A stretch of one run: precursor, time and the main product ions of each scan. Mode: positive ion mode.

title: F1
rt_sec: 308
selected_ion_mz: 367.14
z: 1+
mz: [173.0962, 187.1113, 215.1070, 229.1217, 243.1016, 243.1377, 257.1172, 261.1102, 275.1279, 289.1078, 303.1226, 303.1585, 321.1332, 331.1167, 331.1541, 349.1285, 349.1663, 367.1354]
intensity: [484, 445, 569, 428, 521, 458, 424, 429, 480, 514, 666, 511, 525, 506, 461, 691, 503, 999]

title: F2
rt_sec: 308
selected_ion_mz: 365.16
mz: [171.1169, 213.0916, 227.1066, 241.1222, 245.1162, 255.1373, 259.1333, 273.1482, 283.1331, 287.1289, 301.1091, 301.1438, 319.1550, 329.1392, 333.1429, 347.1132, 347.1510, 365.1622]
intensity: [351, 310, 360, 494, 340, 407, 417, 342, 391, 396, 366, 704, 434, 493, 477, 308, 827, 999]

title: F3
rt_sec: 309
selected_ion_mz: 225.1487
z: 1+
mz: [81.0700, 85.0285, 99.0441, 107.0855, 109.0648, 121.1012, 123.0807, 123.1168, 125.0961, 139.1117, 149.0962, 151.0754, 165.0911, 167.1067, 179.1067, 183.1379, 207.1380, 225.1485]
intensity: [46, 999, 84, 94, 40, 90, 44, 657, 70, 47, 59, 97, 51, 89, 31, 47, 952, 248]

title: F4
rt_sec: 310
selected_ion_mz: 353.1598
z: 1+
mz: [173.0962, 187.1120, 201.0914, 203.1069, 215.1072, 229.1223, 243.1016, 243.1378, 247.1330, 257.1170, 271.1326, 275.1271, 289.1082, 289.1433, 307.1535, 317.1384, 335.1497, 353.1611]
intensity: [473, 617, 512, 475, 582, 731, 499, 499, 469, 527, 596, 580, 465, 884, 494, 792, 999, 905]

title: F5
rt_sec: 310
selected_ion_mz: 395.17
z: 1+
mz: [211.1123, 215.1071, 229.1218, 243.1015, 257.1162, 271.0972, 271.1328, 285.1483, 299.1276, 313.1430, 317.1025, 317.1387, 331.1542, 349.1280, 349.1660, 359.1498, 377.1628, 395.1727]
intensity: [408, 394, 402, 393, 409, 388, 546, 472, 418, 629, 406, 436, 768, 377, 382, 608, 786, 999]

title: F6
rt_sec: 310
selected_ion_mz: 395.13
mz: [171.1167, 201.0911, 225.1272, 229.1221, 243.1377, 257.1165, 271.1330, 285.1483, 289.1070, 299.1276, 313.1430, 317.1391, 331.1186, 331.1539, 349.1647, 359.1499, 377.1626, 395.1317]
intensity: [276, 240, 270, 317, 246, 314, 421, 270, 297, 318, 417, 344, 247, 465, 289, 452, 581, 999]

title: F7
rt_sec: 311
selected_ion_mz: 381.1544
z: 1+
mz: [105.0700, 119.0857, 173.0959, 215.1070, 229.1222, 243.1005, 257.1170, 271.1330, 285.1122, 289.1436, 299.1275, 303.1231, 317.1386, 335.1497, 345.1340, 349.1349, 363.1461, 381.1552]
intensity: [521, 435, 344, 474, 390, 346, 568, 490, 413, 399, 439, 577, 595, 390, 568, 340, 783, 999]

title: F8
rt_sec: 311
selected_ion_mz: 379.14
mz: [199.1118, 227.1074, 241.1227, 255.1020, 255.1373, 273.1129, 283.1329, 287.1284, 301.1439, 315.1229, 315.1592, 333.1336, 333.1705, 343.1546, 347.1194, 361.1289, 361.1672, 379.1386]
intensity: [161, 211, 203, 211, 209, 198, 176, 193, 205, 259, 294, 238, 176, 247, 206, 353, 322, 999]

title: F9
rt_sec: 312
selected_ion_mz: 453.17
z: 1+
mz: [227.1072, 255.1016, 269.1175, 283.1323, 297.1123, 311.1272, 325.1435, 329.1387, 343.1198, 343.1552, 357.1339, 371.1502, 375.1456, 389.1619, 417.1507, 421.1581, 435.1679, 447.3467]
intensity: [630, 613, 593, 619, 587, 673, 650, 838, 578, 763, 728, 999, 777, 829, 910, 674, 790, 923]

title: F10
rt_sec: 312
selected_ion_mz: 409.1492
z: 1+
mz: [175.0077, 211.1122, 239.1073, 243.1015, 257.1167, 271.1312, 285.1100, 299.1262, 303.1208, 327.1534, 331.1164, 345.1312, 349.1281, 363.1434, 373.1236, 377.1252, 391.1339, 409.1461]
intensity: [424, 186, 208, 190, 218, 188, 223, 245, 229, 188, 274, 289, 198, 244, 222, 225, 380, 999]

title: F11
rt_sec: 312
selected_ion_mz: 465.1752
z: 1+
mz: [109.0647, 267.1375, 281.1165, 295.1320, 299.1277, 309.1476, 313.1431, 323.1280, 355.1546, 369.1322, 387.1443, 401.1584, 415.1413, 429.1489, 433.1520, 447.1673, 447.3422, 465.1815]
intensity: [203, 152, 176, 197, 156, 200, 162, 236, 151, 188, 228, 264, 155, 206, 237, 363, 188, 999]

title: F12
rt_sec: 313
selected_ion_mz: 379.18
mz: [213.0913, 227.1070, 241.1217, 255.1009, 255.1378, 269.1176, 287.1281, 297.1483, 301.1075, 315.1227, 315.1588, 319.1228, 333.1331, 343.1549, 347.1192, 361.1291, 361.1680, 379.1783]
intensity: [421, 577, 491, 417, 424, 398, 504, 445, 486, 638, 657, 443, 665, 570, 412, 866, 590, 999]

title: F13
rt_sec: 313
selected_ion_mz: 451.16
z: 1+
mz: [211.1130, 215.1074, 225.1275, 281.1173, 285.1121, 327.1231, 355.1159, 355.1597, 369.1328, 373.1246, 387.1428, 405.1544, 415.1382, 415.1843, 419.1317, 433.1418, 447.3450, 451.1565]
intensity: [136, 154, 130, 148, 126, 159, 187, 137, 138, 146, 178, 191, 137, 142, 167, 263, 153, 999]

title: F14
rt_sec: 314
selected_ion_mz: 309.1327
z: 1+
mz: [119.0856, 149.0599, 157.1012, 161.0964, 175.1119, 185.0963, 189.0912, 203.1064, 204.1020, 217.1224, 231.1014, 245.1169, 249.1103, 263.1269, 264.1227, 273.1124, 291.1229, 309.1326]
intensity: [250, 807, 265, 314, 323, 245, 332, 446, 338, 431, 490, 476, 280, 429, 470, 267, 687, 999]

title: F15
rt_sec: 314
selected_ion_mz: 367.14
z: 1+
mz: [173.0962, 215.1072, 229.1226, 243.1013, 243.1376, 257.1171, 271.1329, 275.1281, 285.1481, 289.1071, 303.1228, 303.1588, 321.1331, 331.1171, 331.1544, 349.1284, 349.1662, 367.1379]
intensity: [276, 371, 312, 322, 332, 313, 274, 278, 297, 336, 424, 315, 312, 309, 372, 481, 321, 999]

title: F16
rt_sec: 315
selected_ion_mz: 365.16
mz: [157.1013, 199.1116, 213.1266, 227.1071, 241.1218, 255.1373, 259.1311, 269.1173, 273.1476, 283.1331, 287.1279, 301.1434, 319.1547, 329.1384, 333.1412, 347.1125, 347.1511, 365.1611]
intensity: [285, 322, 302, 331, 364, 339, 326, 315, 348, 355, 374, 733, 508, 485, 330, 284, 712, 999]

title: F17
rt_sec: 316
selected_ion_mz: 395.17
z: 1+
mz: [211.1124, 229.1227, 243.1381, 257.1172, 271.0970, 271.1331, 285.1123, 285.1484, 299.1277, 303.1592, 313.1429, 317.1390, 331.1181, 331.1542, 359.1496, 377.1230, 377.1618, 395.1716]
intensity: [438, 457, 442, 478, 436, 555, 474, 464, 556, 417, 647, 583, 463, 795, 724, 477, 923, 999]

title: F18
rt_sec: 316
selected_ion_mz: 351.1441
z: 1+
mz: [157.1013, 171.1169, 185.0965, 199.1121, 217.1223, 227.1068, 241.1227, 245.1170, 259.1331, 273.1125, 287.1279, 287.1638, 291.1215, 305.1380, 315.1224, 333.1338, 333.1707, 351.1441]
intensity: [232, 217, 232, 210, 256, 306, 214, 277, 275, 238, 429, 203, 242, 346, 260, 495, 195, 999]

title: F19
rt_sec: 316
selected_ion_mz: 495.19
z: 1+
mz: [95.0493, 145.1017, 173.0966, 189.0908, 227.1068, 243.1016, 297.1125, 353.1394, 357.1341, 399.1446, 413.1604, 431.1716, 441.1561, 447.3466, 459.1611, 463.1621, 477.1760, 495.1906]
intensity: [264, 220, 238, 264, 232, 219, 236, 328, 262, 248, 227, 230, 248, 343, 389, 301, 405, 999]

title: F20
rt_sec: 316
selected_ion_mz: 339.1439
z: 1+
mz: [145.1013, 159.1171, 173.0961, 187.1120, 201.0911, 215.1068, 229.1221, 233.1170, 243.1011, 247.1318, 257.1173, 261.1123, 275.1280, 279.1235, 293.1382, 303.1224, 321.1339, 339.1437]
intensity: [453, 388, 533, 501, 445, 588, 531, 576, 417, 452, 540, 628, 959, 448, 595, 718, 999, 947]

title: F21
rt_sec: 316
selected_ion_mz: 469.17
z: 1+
mz: [95.0493, 189.0913, 227.1073, 267.1368, 271.0961, 299.1273, 327.1229, 331.1181, 355.1177, 359.1491, 373.1247, 387.1406, 391.1407, 433.1433, 437.1458, 447.3481, 451.1546, 469.1648]
intensity: [370, 377, 362, 372, 347, 482, 346, 367, 443, 354, 473, 453, 357, 493, 345, 610, 492, 999]

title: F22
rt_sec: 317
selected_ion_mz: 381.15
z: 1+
mz: [215.1070, 229.1225, 243.1014, 257.1168, 271.1329, 275.1281, 285.1121, 289.1436, 299.1276, 303.1238, 317.1383, 321.1344, 335.1498, 345.1340, 345.1706, 349.1383, 363.1451, 381.1552]
intensity: [482, 485, 353, 374, 456, 423, 404, 359, 478, 504, 731, 306, 460, 508, 362, 386, 660, 999]

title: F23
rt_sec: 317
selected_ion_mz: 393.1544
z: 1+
mz: [199.1118, 227.1064, 241.1223, 255.1381, 269.1176, 283.1330, 287.1282, 297.1122, 301.1442, 311.1274, 315.1230, 329.1389, 347.1503, 357.1338, 361.1342, 375.1449, 375.1844, 393.1549]
intensity: [147, 217, 218, 167, 226, 221, 162, 149, 218, 226, 232, 392, 289, 271, 200, 430, 177, 999]

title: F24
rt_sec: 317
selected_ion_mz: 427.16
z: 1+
mz: [201.0913, 203.1068, 215.1071, 227.1074, 229.1225, 243.1015, 257.1158, 271.0964, 285.1120, 303.1227, 313.1061, 317.1382, 331.1176, 345.1338, 349.1296, 363.1453, 409.1470, 427.1560]
intensity: [583, 740, 581, 539, 599, 675, 546, 546, 550, 858, 615, 628, 999, 537, 801, 714, 650, 946]

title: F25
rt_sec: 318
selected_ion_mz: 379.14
mz: [199.1116, 213.0913, 227.1070, 241.1216, 255.1378, 269.1205, 269.1510, 287.1279, 297.1478, 301.1436, 315.1226, 315.1586, 333.1328, 333.1704, 343.1545, 361.1280, 361.1662, 379.1375]
intensity: [165, 182, 206, 172, 181, 158, 157, 202, 194, 158, 208, 340, 247, 160, 252, 294, 299, 999]

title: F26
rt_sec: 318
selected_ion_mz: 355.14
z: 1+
mz: [173.0965, 175.1118, 185.0960, 187.1119, 189.0911, 203.1066, 217.0865, 217.1222, 231.1017, 245.1174, 249.1110, 259.0959, 277.1070, 291.1224, 309.1336, 319.1170, 319.1541, 337.1283]
intensity: [622, 552, 530, 589, 760, 816, 795, 674, 964, 840, 667, 667, 925, 999, 656, 592, 682, 855]

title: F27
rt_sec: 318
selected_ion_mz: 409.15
mz: [243.1018, 257.1172, 285.1111, 285.1473, 299.1265, 317.1382, 327.1570, 331.1185, 345.1324, 345.1695, 349.1279, 363.1434, 373.1224, 373.1693, 377.1242, 391.1335, 391.1769, 409.1464]
intensity: [160, 181, 215, 160, 202, 160, 169, 168, 241, 196, 166, 222, 158, 179, 165, 336, 191, 999]

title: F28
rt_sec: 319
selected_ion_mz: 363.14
mz: [157.1013, 166.0868, 211.1122, 215.1070, 229.1215, 257.1192, 271.1334, 285.1130, 289.1525, 299.1288, 299.1643, 303.1246, 317.1386, 327.1597, 331.1296, 345.1342, 345.1723, 363.1445]
intensity: [158, 260, 200, 163, 157, 195, 189, 169, 202, 267, 189, 182, 331, 189, 165, 384, 247, 999]

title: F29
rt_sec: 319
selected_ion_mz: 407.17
mz: [227.1068, 241.1221, 255.1380, 269.1177, 283.1324, 297.1487, 301.1438, 311.1272, 315.1595, 325.1435, 329.1395, 343.1547, 361.1663, 371.1488, 375.1533, 389.1219, 389.1628, 407.1721]
intensity: [246, 229, 283, 226, 353, 375, 244, 232, 230, 240, 327, 547, 394, 243, 301, 245, 598, 999]

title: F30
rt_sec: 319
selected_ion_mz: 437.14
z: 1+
mz: [183.1173, 253.1233, 257.1169, 281.1164, 295.1323, 299.1277, 313.1071, 313.1430, 331.1543, 341.1395, 345.1338, 355.1541, 359.1505, 373.1673, 401.1630, 405.1634, 419.1775, 437.1424]
intensity: [145, 160, 151, 145, 183, 158, 179, 221, 150, 181, 153, 257, 219, 295, 224, 168, 328, 999]

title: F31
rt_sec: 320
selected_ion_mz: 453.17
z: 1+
mz: [81.0337, 127.0394, 139.0304, 140.0388, 153.0553, 215.1060, 218.9574, 255.1386, 283.1330, 311.1272, 329.1389, 357.1339, 371.1499, 375.1451, 389.1628, 417.1544, 435.1647, 447.3485]
intensity: [531, 375, 443, 411, 431, 373, 999, 325, 445, 393, 374, 545, 451, 456, 430, 421, 435, 447]

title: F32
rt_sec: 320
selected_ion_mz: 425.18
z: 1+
mz: [213.0916, 241.1229, 255.1014, 269.1168, 273.1123, 287.1277, 301.1070, 301.1430, 315.1219, 315.1589, 329.1382, 343.1546, 347.1147, 347.1479, 361.1677, 389.1618, 407.1323, 407.1789]
intensity: [558, 665, 610, 579, 654, 810, 559, 566, 671, 576, 999, 722, 610, 622, 745, 832, 615, 710]

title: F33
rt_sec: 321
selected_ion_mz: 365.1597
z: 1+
mz: [157.1013, 171.1172, 173.0963, 199.1116, 213.1272, 241.1224, 255.1376, 259.1332, 269.1175, 273.1134, 273.1488, 283.1335, 287.1282, 301.1436, 319.1550, 329.1388, 347.1506, 365.1616]
intensity: [274, 354, 283, 286, 300, 356, 280, 358, 285, 275, 313, 272, 347, 598, 458, 447, 671, 999]

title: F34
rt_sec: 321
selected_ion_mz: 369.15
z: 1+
mz: [154.0865, 185.0964, 189.0911, 203.1062, 217.1222, 227.1068, 231.1018, 245.1171, 259.1323, 273.1117, 287.1273, 291.1228, 305.1381, 319.1184, 323.1495, 333.1329, 351.1447, 369.1503]
intensity: [484, 472, 516, 480, 523, 482, 579, 764, 548, 625, 729, 879, 936, 490, 539, 730, 999, 572]

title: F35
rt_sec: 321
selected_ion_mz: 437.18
mz: [201.0913, 211.1125, 225.1277, 253.1222, 269.1189, 271.1334, 295.1330, 299.1280, 313.1435, 327.1597, 341.1393, 355.1547, 359.1517, 373.1678, 387.1478, 401.1625, 405.1638, 419.1766]
intensity: [482, 496, 488, 527, 487, 486, 542, 606, 694, 558, 620, 729, 579, 722, 507, 912, 474, 999]

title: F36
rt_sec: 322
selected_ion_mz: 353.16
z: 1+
mz: [157.1016, 159.1171, 173.0963, 187.1125, 201.0908, 215.1071, 229.1223, 243.1381, 247.1333, 257.1170, 271.1327, 275.1280, 289.1079, 289.1436, 307.1540, 317.1384, 335.1493, 353.1608]
intensity: [410, 419, 616, 440, 440, 608, 724, 491, 464, 518, 542, 677, 408, 999, 611, 627, 917, 883]

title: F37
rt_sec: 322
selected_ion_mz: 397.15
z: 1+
mz: [185.0967, 187.1116, 215.1075, 227.1068, 231.1019, 259.0956, 273.1122, 287.1277, 291.1229, 301.1099, 315.1222, 315.1588, 319.1180, 333.1336, 361.1259, 361.1673, 379.1338, 397.1458]
intensity: [335, 349, 340, 390, 391, 382, 430, 451, 472, 381, 357, 411, 505, 459, 349, 385, 519, 999]

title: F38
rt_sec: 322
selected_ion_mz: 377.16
mz: [183.1167, 197.1322, 215.1064, 225.1277, 239.1069, 253.1226, 267.1382, 271.1331, 285.1483, 299.1282, 313.1430, 317.1414, 331.1547, 341.1383, 345.1412, 359.1163, 359.1548, 377.1625]
intensity: [166, 181, 160, 192, 160, 203, 231, 222, 229, 208, 318, 173, 306, 211, 170, 184, 317, 999]

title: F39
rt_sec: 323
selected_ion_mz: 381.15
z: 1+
mz: [173.0963, 215.1071, 229.1223, 243.1015, 257.1172, 271.1329, 275.1281, 285.1122, 289.1433, 299.1278, 303.1225, 317.1385, 335.1497, 345.1336, 345.1710, 349.1329, 363.1449, 381.1544]
intensity: [314, 366, 397, 367, 456, 416, 321, 402, 357, 366, 476, 623, 402, 350, 302, 311, 674, 999]

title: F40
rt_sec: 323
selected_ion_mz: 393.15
mz: [215.1065, 225.1279, 227.1066, 241.1222, 255.1369, 269.1172, 283.1331, 287.1286, 301.1440, 311.1270, 315.1230, 329.1388, 347.1505, 357.1335, 361.1332, 375.1450, 375.1877, 393.1544]
intensity: [164, 152, 217, 235, 195, 226, 235, 175, 182, 230, 220, 381, 260, 235, 163, 396, 187, 999]

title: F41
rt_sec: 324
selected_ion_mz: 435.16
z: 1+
mz: [211.1126, 227.1069, 265.1221, 269.1169, 283.1328, 297.1488, 311.1274, 325.1435, 329.1384, 339.1226, 353.1768, 357.1350, 371.1504, 389.1615, 399.1380, 399.1895, 403.1382, 417.1530]
intensity: [539, 456, 511, 464, 497, 527, 752, 547, 473, 499, 526, 825, 823, 458, 625, 539, 586, 999]

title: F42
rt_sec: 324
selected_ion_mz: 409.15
mz: [215.1069, 241.1228, 253.1225, 257.1175, 285.1121, 285.1480, 299.1271, 313.1063, 327.1224, 327.1596, 331.1176, 345.1338, 363.1427, 373.1667, 377.1203, 391.1319, 391.1855, 409.1473]
intensity: [199, 181, 189, 195, 223, 204, 196, 186, 185, 200, 226, 290, 206, 228, 185, 270, 206, 999]

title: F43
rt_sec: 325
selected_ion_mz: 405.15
mz: [225.1279, 253.1237, 255.1387, 271.1327, 281.1171, 295.1321, 299.1277, 309.1117, 313.1434, 327.1228, 341.1394, 341.1766, 359.1484, 369.1309, 373.1301, 387.1428, 387.1844, 405.1539]
intensity: [84, 103, 87, 95, 104, 89, 119, 85, 128, 131, 129, 102, 141, 107, 117, 219, 106, 999]

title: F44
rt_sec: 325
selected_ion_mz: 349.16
mz: [157.1012, 171.1168, 173.0962, 197.0961, 197.1329, 215.1071, 229.1223, 243.1385, 257.1165, 257.1531, 271.1327, 285.1485, 303.1230, 303.1593, 313.1429, 317.1478, 331.1180, 331.1552]
intensity: [474, 467, 481, 431, 405, 496, 492, 673, 428, 524, 406, 857, 443, 633, 472, 581, 599, 999]

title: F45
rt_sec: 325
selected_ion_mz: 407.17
mz: [213.0912, 227.1065, 255.1008, 255.1379, 269.1174, 283.1325, 287.1281, 297.1480, 311.1273, 315.1590, 329.1402, 343.1546, 347.1478, 361.1661, 371.1491, 375.1512, 389.1617, 407.1718]
intensity: [214, 212, 211, 218, 253, 364, 207, 280, 212, 235, 292, 407, 214, 237, 369, 275, 472, 999]

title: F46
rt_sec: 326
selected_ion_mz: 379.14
mz: [213.0915, 227.1073, 241.1225, 255.1009, 255.1373, 269.1175, 287.1283, 297.1476, 301.1070, 301.1431, 315.1224, 315.1588, 333.1327, 333.1706, 343.1545, 361.1280, 361.1659, 379.1373]
intensity: [175, 233, 217, 175, 192, 175, 183, 250, 197, 197, 267, 355, 192, 176, 310, 247, 356, 999]

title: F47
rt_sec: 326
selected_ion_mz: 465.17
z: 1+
mz: [109.0648, 171.1170, 227.1069, 237.1275, 239.1066, 281.1162, 295.1322, 297.1479, 309.1473, 341.1378, 355.1534, 369.1333, 387.1432, 401.1580, 429.1539, 433.1515, 447.1589, 447.3460]
intensity: [688, 568, 592, 582, 634, 573, 754, 571, 595, 726, 631, 592, 999, 844, 682, 760, 903, 925]

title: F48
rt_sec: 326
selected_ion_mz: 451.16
mz: [257.1168, 267.1374, 295.1305, 309.1092, 309.1466, 327.1245, 327.1548, 341.1379, 345.1350, 355.1543, 373.1265, 387.1390, 405.1508, 415.1358, 419.1288, 433.1413, 447.3474, 451.1556]
intensity: [105, 124, 123, 98, 100, 121, 106, 115, 95, 101, 119, 143, 112, 114, 120, 196, 134, 999]

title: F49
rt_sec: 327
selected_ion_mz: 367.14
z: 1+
mz: [199.1114, 201.0912, 215.1071, 229.1223, 243.1015, 243.1380, 257.1172, 261.1123, 275.1283, 285.1480, 289.1068, 303.1223, 303.1583, 321.1334, 331.1539, 349.1281, 349.1658, 367.1371]
intensity: [328, 340, 415, 381, 438, 375, 370, 341, 348, 357, 493, 493, 500, 347, 428, 451, 540, 999]

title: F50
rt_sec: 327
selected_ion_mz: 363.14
mz: [211.1118, 215.1072, 229.1221, 243.1007, 257.1174, 271.1335, 285.1128, 299.1278, 299.1640, 303.1273, 317.1388, 317.1749, 327.1220, 327.1599, 331.1275, 345.1339, 345.1714, 363.1443]
intensity: [166, 197, 167, 170, 237, 234, 204, 224, 250, 221, 293, 160, 184, 197, 198, 312, 315, 999]

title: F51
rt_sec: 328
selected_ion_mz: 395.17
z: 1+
mz: [211.1121, 215.1066, 225.1279, 229.1228, 243.1380, 257.1173, 271.1329, 285.1122, 285.1483, 299.1276, 313.1432, 317.1387, 331.1183, 331.1540, 349.1635, 359.1495, 377.1618, 395.1718]
intensity: [371, 454, 384, 387, 437, 402, 523, 444, 559, 567, 543, 608, 369, 725, 400, 768, 912, 999]

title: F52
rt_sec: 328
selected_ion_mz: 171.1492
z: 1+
mz: [83.0856, 89.0709, 171.1492]
intensity: [122, 757, 999]

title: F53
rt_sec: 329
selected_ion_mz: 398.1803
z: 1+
mz: [173.0961, 189.0910, 201.0907, 203.1069, 215.1069, 229.0869, 229.1231, 233.1168, 243.1017, 257.1159, 261.1113, 275.1272, 303.1223, 317.1386, 321.1317, 335.1508, 363.1440, 381.1544]
intensity: [513, 522, 596, 513, 702, 627, 534, 501, 599, 608, 525, 632, 999, 559, 673, 544, 717, 617]

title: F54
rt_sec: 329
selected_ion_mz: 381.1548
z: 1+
mz: [157.1012, 201.0912, 215.1069, 229.1224, 243.1015, 257.1171, 271.1326, 275.1277, 285.1119, 289.1438, 299.1272, 303.1228, 317.1387, 335.1497, 345.1336, 349.1293, 363.1414, 381.1547]
intensity: [293, 307, 311, 448, 285, 402, 374, 376, 424, 319, 379, 460, 636, 351, 440, 313, 574, 999]

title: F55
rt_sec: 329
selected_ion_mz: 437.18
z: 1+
mz: [173.0965, 239.1073, 266.1366, 267.1036, 267.1374, 295.1318, 299.1277, 313.1425, 327.1228, 327.1599, 341.1384, 355.1544, 359.1519, 373.1660, 401.1609, 405.1622, 419.1748, 437.1859]
intensity: [317, 313, 361, 300, 345, 311, 347, 472, 306, 326, 498, 304, 388, 496, 393, 336, 609, 999]

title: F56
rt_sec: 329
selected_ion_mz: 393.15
mz: [157.1011, 199.1120, 241.1227, 255.1380, 269.1175, 283.1324, 287.1277, 301.1436, 311.1269, 315.1231, 329.1385, 329.1748, 347.1497, 357.1321, 361.1351, 375.1451, 375.1892, 393.1536]
intensity: [141, 156, 203, 179, 203, 210, 190, 198, 155, 221, 290, 175, 244, 173, 192, 321, 150, 999]

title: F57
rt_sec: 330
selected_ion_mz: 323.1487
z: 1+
mz: [145.1009, 157.1015, 171.1171, 173.0964, 189.0912, 199.1120, 203.1065, 217.1222, 231.1376, 241.1221, 245.1159, 259.1331, 277.1434, 287.1274, 287.1641, 291.1301, 305.1389, 323.1502]
intensity: [287, 271, 358, 276, 323, 350, 425, 519, 411, 260, 391, 604, 506, 331, 261, 291, 658, 999]

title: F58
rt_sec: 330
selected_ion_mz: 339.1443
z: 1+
mz: [145.1013, 173.0963, 187.1115, 201.0914, 205.1223, 215.1071, 219.1021, 229.1219, 233.1173, 243.1018, 261.1122, 275.1273, 279.1228, 293.1380, 303.1223, 321.1330, 321.1697, 339.1424]
intensity: [337, 454, 432, 425, 404, 592, 405, 412, 611, 393, 642, 633, 395, 501, 460, 644, 339, 999]

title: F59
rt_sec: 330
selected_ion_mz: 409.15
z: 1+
mz: [211.1117, 229.1225, 257.1175, 285.1124, 285.1483, 303.1235, 313.1065, 313.1433, 317.1388, 327.1571, 331.1180, 345.1334, 345.1705, 363.1443, 373.1676, 391.1320, 391.1843, 409.1479]
intensity: [204, 206, 203, 201, 232, 198, 192, 223, 206, 193, 227, 268, 300, 220, 234, 269, 199, 999]

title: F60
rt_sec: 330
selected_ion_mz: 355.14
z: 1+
mz: [145.1010, 173.0961, 189.0908, 203.1063, 217.0863, 217.1227, 231.1020, 235.0966, 245.1171, 259.0965, 273.1150, 273.1466, 277.1069, 291.1225, 309.1329, 319.1174, 319.1541, 337.1277]
intensity: [570, 585, 704, 637, 769, 592, 809, 613, 690, 867, 556, 573, 999, 961, 676, 635, 587, 795]

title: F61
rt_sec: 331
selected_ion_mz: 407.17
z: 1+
mz: [157.1017, 227.1078, 237.1285, 241.1223, 255.1378, 269.1171, 283.1322, 297.1479, 301.1429, 311.1275, 315.1588, 325.1430, 329.1385, 343.1544, 361.1659, 371.1483, 389.1609, 407.1707]
intensity: [202, 195, 190, 207, 279, 218, 256, 245, 195, 213, 219, 273, 250, 385, 217, 322, 509, 999]

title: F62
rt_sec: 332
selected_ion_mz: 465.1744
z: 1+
mz: [119.0856, 135.0805, 211.1123, 257.1175, 281.1169, 295.1324, 309.1111, 341.1386, 355.1547, 369.1335, 383.1488, 387.1422, 401.1545, 429.1486, 433.1515, 447.1581, 447.3438, 465.1786]
intensity: [137, 136, 156, 139, 140, 160, 145, 174, 171, 200, 151, 155, 205, 229, 193, 224, 218, 999]

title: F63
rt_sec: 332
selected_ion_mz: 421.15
mz: [173.0962, 241.1226, 255.1006, 269.1172, 283.1324, 297.1121, 297.1483, 325.1442, 339.1598, 343.1174, 343.1593, 357.1378, 357.1718, 385.1698, 389.1189, 403.1297, 403.1846, 421.1479]
intensity: [81, 86, 82, 95, 104, 86, 120, 98, 91, 92, 80, 93, 147, 94, 84, 134, 133, 999]

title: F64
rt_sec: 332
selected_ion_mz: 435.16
mz: [185.0962, 241.1233, 265.1236, 269.1185, 283.1341, 297.1144, 311.1289, 325.1454, 329.1392, 339.1247, 353.1409, 357.1351, 371.1463, 389.1572, 399.1460, 399.1910, 403.1415, 417.1505]
intensity: [527, 484, 491, 601, 487, 495, 675, 571, 682, 565, 500, 497, 765, 677, 689, 561, 496, 999]

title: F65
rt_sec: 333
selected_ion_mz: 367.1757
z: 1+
mz: [173.0961, 187.1117, 215.1071, 229.1224, 243.1015, 243.1380, 271.1318, 285.1485, 289.1073, 289.1434, 303.1228, 303.1588, 321.1337, 331.1166, 331.1546, 349.1288, 349.1662, 367.1786]
intensity: [606, 622, 609, 690, 686, 670, 572, 726, 741, 641, 922, 860, 606, 574, 796, 807, 747, 999]

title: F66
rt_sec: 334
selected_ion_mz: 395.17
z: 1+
mz: [96.0808, 97.0842, 215.1070, 229.1227, 253.1224, 257.1176, 271.1327, 285.1121, 285.1482, 299.1272, 303.1227, 313.1426, 317.1388, 331.1541, 349.1647, 359.1493, 377.1602, 395.1719]
intensity: [768, 388, 342, 394, 335, 388, 489, 327, 413, 430, 334, 518, 415, 580, 416, 475, 688, 999]

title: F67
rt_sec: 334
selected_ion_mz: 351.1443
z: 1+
mz: [157.1014, 199.1118, 213.1274, 217.1221, 227.1073, 241.1228, 245.1172, 259.1324, 273.1122, 287.1277, 287.1640, 291.1234, 305.1382, 315.1224, 315.1592, 333.1343, 333.1710, 351.1440]
intensity: [258, 299, 259, 256, 321, 260, 387, 374, 345, 459, 269, 305, 409, 256, 279, 480, 280, 999]

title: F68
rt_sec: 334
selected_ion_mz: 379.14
mz: [199.1120, 227.1071, 241.1228, 255.1376, 269.1532, 283.1327, 287.1278, 297.1480, 301.1073, 301.1436, 315.1228, 315.1586, 333.1329, 333.1702, 343.1547, 361.1284, 361.1659, 379.1373]
intensity: [166, 189, 160, 187, 174, 176, 179, 215, 180, 245, 197, 269, 210, 209, 251, 228, 321, 999]

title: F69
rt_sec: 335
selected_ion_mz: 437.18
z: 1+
mz: [201.0908, 253.1225, 271.1329, 281.1170, 285.1484, 295.1330, 299.1275, 313.1431, 327.1593, 331.1543, 341.1391, 355.1539, 359.1510, 373.1672, 391.1803, 401.1596, 405.1643, 419.1744]
intensity: [602, 682, 621, 597, 560, 564, 585, 929, 657, 597, 731, 635, 720, 825, 584, 999, 629, 887]

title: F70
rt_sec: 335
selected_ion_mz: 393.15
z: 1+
mz: [227.1077, 241.1229, 255.1019, 255.1378, 269.1175, 283.1330, 287.1275, 297.1116, 301.1438, 315.1225, 329.1385, 329.1756, 333.1349, 347.1498, 357.1719, 375.1447, 375.1830, 393.1544]
intensity: [171, 204, 160, 167, 217, 163, 183, 149, 174, 240, 300, 148, 170, 220, 166, 355, 200, 999]

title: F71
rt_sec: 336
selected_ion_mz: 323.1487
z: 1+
mz: [145.1014, 157.1015, 161.0962, 171.1167, 173.0959, 175.1118, 189.0909, 199.1118, 203.1068, 217.0866, 217.1219, 231.1377, 245.1171, 259.1329, 277.1433, 287.1278, 305.1380, 323.1489]
intensity: [356, 395, 367, 434, 358, 423, 391, 491, 469, 402, 636, 539, 659, 701, 643, 411, 850, 999]

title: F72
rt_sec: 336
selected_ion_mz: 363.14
mz: [171.1165, 183.1168, 211.1122, 225.1276, 243.1372, 253.1218, 257.1167, 271.1328, 285.1127, 285.1483, 299.1280, 299.1635, 317.1386, 327.1594, 331.1199, 345.1339, 345.1715, 363.1436]
intensity: [173, 186, 182, 186, 172, 161, 212, 231, 212, 162, 200, 234, 273, 159, 158, 328, 305, 999]

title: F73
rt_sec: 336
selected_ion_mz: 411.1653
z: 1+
mz: [213.0920, 227.1065, 241.1218, 245.1177, 255.1009, 269.1170, 273.1115, 287.1273, 301.1069, 301.1434, 315.1220, 333.1335, 347.1496, 361.1290, 365.1606, 375.1413, 393.1521, 411.1679]
intensity: [374, 397, 458, 401, 384, 500, 408, 592, 410, 384, 490, 505, 643, 434, 373, 575, 624, 999]

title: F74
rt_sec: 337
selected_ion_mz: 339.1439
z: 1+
mz: [159.0808, 173.0961, 187.1118, 201.0909, 215.1066, 219.1018, 229.1227, 233.1168, 243.1005, 247.1331, 261.1122, 275.1279, 279.1230, 293.1385, 303.1225, 321.1335, 321.1702, 339.1435]
intensity: [420, 512, 540, 493, 577, 488, 401, 706, 443, 437, 860, 682, 481, 619, 466, 791, 406, 999]

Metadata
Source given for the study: environmental samples
Instrument: Q Exactive
Extract: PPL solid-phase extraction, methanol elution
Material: seawater dissolved organic matter
Method: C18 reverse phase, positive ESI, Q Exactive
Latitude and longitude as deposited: 34.85 N, 121.41 W
Study: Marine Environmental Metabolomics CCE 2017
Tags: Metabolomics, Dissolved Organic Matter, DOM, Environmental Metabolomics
